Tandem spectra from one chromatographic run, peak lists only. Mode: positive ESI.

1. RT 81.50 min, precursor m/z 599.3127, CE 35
184.9575 61
245.0702 72
263.0092 999
507.4381 66
581.4933 65

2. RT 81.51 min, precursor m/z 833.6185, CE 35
419.3596 89
497.4009 999

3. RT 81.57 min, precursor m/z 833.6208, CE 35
419.3931 116
497.3916 999

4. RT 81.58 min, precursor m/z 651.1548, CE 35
271.0595 999
433.0245 48
519.1616 640
565.2171 64

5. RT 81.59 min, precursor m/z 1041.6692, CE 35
502.5422 44
503.5334 337
521.3575 999
705.4238 105

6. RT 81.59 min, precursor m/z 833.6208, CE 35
419.3719 93
497.4413 999
498.4855 311

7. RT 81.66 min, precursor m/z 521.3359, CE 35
184.9902 999
503.4636 701

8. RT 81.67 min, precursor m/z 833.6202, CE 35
419.3466 116
497.4157 999

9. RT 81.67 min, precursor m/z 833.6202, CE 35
419.3428 91
497.4536 999
498.4993 226

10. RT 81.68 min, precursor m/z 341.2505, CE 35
325.2734 999

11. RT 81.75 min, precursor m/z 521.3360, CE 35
184.3756 85
185.1052 999
503.4684 674

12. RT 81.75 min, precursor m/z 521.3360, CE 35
185.0414 999
186.0193 58
503.4355 584
504.5423 225

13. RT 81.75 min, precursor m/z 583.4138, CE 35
221.1541 111
377.4118 42
385.4102 41
399.3607 55
425.4215 86
477.4535 61
491.4297 999
565.5120 178

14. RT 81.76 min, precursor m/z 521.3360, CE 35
185.0370 999
186.0133 411
187.0336 227
503.7068 61
504.4728 263
505.5268 790

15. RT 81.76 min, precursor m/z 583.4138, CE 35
209.0888 42
221.1450 199
247.2741 51
364.2723 45
377.2885 61
385.3758 52
399.3558 53
425.3400 93
477.3930 61
491.4485 999
492.4833 345
565.4492 188
566.5366 105

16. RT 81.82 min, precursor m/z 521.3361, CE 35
184.9975 999
503.3840 665

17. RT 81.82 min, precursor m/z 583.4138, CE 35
221.1604 130
377.4061 42
399.3861 63
425.3994 92
477.4660 40
491.4207 999
565.4241 153

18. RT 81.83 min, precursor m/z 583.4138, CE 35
209.1495 49
221.0366 194
377.1493 80
385.3885 53
399.3523 66
425.3807 121
477.4039 54
491.4604 999
492.4813 269
547.5511 40
565.4993 197
566.5278 73

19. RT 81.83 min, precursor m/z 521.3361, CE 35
185.0238 999
186.0241 76
503.3992 534
504.4404 309

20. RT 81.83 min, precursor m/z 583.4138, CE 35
203.2401 40
221.1621 172
222.2019 82
376.3661 44
377.4168 68
378.3525 64
400.4091 53
425.3873 55
426.4910 131
444.4918 46
478.4694 65
491.4666 246
492.4472 999
493.4745 270
510.3087 41
548.5624 76
566.5143 352
567.5946 72

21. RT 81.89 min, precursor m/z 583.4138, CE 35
221.0967 126
399.4369 42
425.4506 107
491.4161 999
565.5090 135

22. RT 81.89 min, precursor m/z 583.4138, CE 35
221.1092 175
377.3375 75
385.3400 62
399.3514 52
425.3529 98
477.4426 55
491.4070 999
492.4777 320
565.4976 208
566.5888 66

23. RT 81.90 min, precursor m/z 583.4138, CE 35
207.1741 49
221.1498 142
222.1827 94
365.2310 56
378.3817 65
386.4293 42
400.3899 51
426.5127 105
478.5242 53
491.4081 190
492.4670 999
493.5200 381
566.4357 319
567.5729 94

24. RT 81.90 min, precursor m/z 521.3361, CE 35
185.0209 999
186.0255 95
503.4556 511
504.3943 326

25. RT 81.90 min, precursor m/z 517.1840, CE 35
161.1529 67
291.0891 362
323.1188 999
485.3461 45
498.4805 241
499.5452 121

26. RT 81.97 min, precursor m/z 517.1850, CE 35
160.9715 68
291.2302 354
323.1159 999
498.6004 103
499.4613 118

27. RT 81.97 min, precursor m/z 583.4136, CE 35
207.2256 49
221.1585 197
222.1511 134
376.3937 78
377.3243 50
378.2023 55
386.2299 49
390.3354 49
391.4413 42
400.4348 73
401.3742 40
426.4174 89
427.4508 59
478.4119 72
491.4320 186
492.4479 999
493.5187 652
510.5547 44
548.5060 59
566.4265 284
567.4324 128

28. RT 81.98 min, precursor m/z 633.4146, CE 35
221.0537 130
247.2271 47
402.4340 44
441.8871 45
442.4916 46
508.4571 72
534.3906 71
541.3084 72
556.4590 45
573.5010 49
599.7738 233
600.4773 999
614.5166 50
615.5026 138
616.5589 166

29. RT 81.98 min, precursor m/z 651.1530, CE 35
271.0794 999
433.1800 64
519.1646 544
565.0876 51

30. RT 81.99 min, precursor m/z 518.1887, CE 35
161.0331 61
162.0948 60
200.0866 50
291.1301 273
292.1994 490
321.1641 52
323.1341 718
324.2202 999
335.3601 52
347.1555 49
425.2051 52
437.3203 43
482.0712 95
499.3817 173
500.3848 200
509.3938 43

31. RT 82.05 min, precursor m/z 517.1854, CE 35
160.9316 63
291.1135 353
323.1201 999
498.4197 49
499.3720 87

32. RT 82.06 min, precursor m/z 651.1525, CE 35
271.0529 999
433.1542 42
519.1436 574
565.0464 54

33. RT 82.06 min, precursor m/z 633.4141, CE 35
219.2019 40
221.1237 190
402.3150 58
442.4114 51
455.3067 40
508.5412 69
534.5761 57
541.3145 64
556.2809 105
573.3014 59
582.5836 69
599.8990 282
600.5101 999
614.6246 79
615.5117 209
616.4642 189

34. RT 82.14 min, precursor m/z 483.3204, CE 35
185.0512 375
464.7273 78
465.4142 999

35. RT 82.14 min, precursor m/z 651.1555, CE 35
271.0966 999
433.0955 50
519.2361 608
565.1902 50
632.4808 40

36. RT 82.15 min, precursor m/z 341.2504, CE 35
135.0110 45
247.3055 57
323.2062 999

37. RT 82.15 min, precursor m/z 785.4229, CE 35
605.5984 155
623.3985 999
767.3981 41

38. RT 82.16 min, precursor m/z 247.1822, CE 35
105.0467 663
122.9760 999
149.0502 208
229.0532 43
232.0195 103

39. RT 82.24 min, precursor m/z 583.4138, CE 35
221.1564 138
377.3804 54
399.4890 51
425.4379 114
477.3513 62
491.4292 999
565.4197 206

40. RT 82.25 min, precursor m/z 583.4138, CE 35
208.9687 55
221.0130 162
364.4385 44
375.4224 40
377.3683 78
385.3163 56
399.4641 55
425.4614 128
477.4522 54
491.4072 999
492.5193 387
565.5729 250
566.5176 85

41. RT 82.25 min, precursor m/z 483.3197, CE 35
185.0149 342
465.3769 999

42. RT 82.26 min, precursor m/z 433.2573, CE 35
147.0781 75
215.2118 243
233.2299 231
251.2200 999
269.0810 259
415.2090 212

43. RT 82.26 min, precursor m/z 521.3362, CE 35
184.9940 999
503.4731 670

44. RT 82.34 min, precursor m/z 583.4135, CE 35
221.1697 134
377.4061 51
385.4018 49
399.4539 59
425.3596 115
477.5123 48
491.4829 999
565.4500 203

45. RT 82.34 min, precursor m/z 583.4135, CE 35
209.1877 68
221.0981 199
247.1932 42
364.2838 50
377.3074 87
385.3200 64
399.3395 54
425.3850 132
426.4254 41
477.4482 59
491.3962 999
492.4256 473
565.4838 270
566.4957 85

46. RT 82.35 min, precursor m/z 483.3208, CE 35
185.0948 333
465.3473 999

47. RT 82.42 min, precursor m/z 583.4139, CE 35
221.0871 148
377.2666 44
385.3084 44
399.4835 55
425.3508 111
491.4921 999
565.4297 173

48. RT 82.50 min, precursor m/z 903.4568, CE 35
277.2310 46
289.1609 134
307.1488 934
471.2531 999

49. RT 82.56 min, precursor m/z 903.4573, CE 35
277.1146 41
289.2217 127
307.1522 919
471.2554 999

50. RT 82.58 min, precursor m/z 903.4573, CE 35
289.2475 103
307.1973 929
308.3165 109
471.2542 999
472.2623 148

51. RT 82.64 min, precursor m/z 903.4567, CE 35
277.2379 41
289.2702 102
307.2653 825
471.1907 999

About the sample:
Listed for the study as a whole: Petroselinum crispum, blank sample
Mass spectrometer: LTQ-FT (Thermo Fisher Scientific)
Sample: tissue: shoot; cultivar: Paramount; organism: Petroselinum crispum; treatment: cultivation shelf grown, 15N labeled
Dataset: LC-MS analysis of parsley
